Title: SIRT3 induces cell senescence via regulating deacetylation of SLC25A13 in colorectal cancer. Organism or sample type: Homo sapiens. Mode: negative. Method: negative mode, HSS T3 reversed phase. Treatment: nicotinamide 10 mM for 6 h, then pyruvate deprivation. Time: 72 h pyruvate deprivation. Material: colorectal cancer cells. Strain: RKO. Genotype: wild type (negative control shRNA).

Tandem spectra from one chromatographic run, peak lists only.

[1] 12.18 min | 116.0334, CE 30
Product m/z	99.924	100.924	73.028
Height	100	5	5

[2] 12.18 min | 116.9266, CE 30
Product m/z	116.927	99.924	100.924	73.028
Height	100	14	3	3

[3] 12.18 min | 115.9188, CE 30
Product m/z	115.919	99.924	73.028	100.924
Height	100	30	3	1

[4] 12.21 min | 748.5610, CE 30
Product m/z	253.216	227.200	688.493	168.041	688.534	78.957	329.247	225.185	254.219	255.232	303.232	689.474	228.204	452.275
Height	100	71	25	24	23	21	19	13	8	8	7	7	6	4

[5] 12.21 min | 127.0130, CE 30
Product m/z	127.013	82.028	84.044	85.039	106.946
Height	100	44	14	8	6

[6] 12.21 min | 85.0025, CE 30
Product m/z	85.003	57.992	68.954
Height	100	10	7

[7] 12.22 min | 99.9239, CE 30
Product m/z	99.924	69.314	57.033
Height	100	2	1

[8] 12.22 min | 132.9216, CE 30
Product m/z	115.919	116.919	132.922	107.034	100.932	65.013
Height	100	13	10	7	4	4

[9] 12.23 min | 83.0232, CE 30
Product m/z	83.023	66.958	68.000
Height	100	2	1

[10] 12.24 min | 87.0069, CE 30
Product m/z	87.007	69.709	51.706	51.383	77.195	50.149
Height	100	10	3	2	2	2

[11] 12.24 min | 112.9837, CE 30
Product m/z	68.994	97.929	85.028	69.033	112.984
Height	100	75	7	6	5

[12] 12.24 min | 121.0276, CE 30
Product m/z	121.028	94.028	67.028	79.028	65.013	95.023	108.020	80.049
Height	100	17	2	1	1	1	1	1
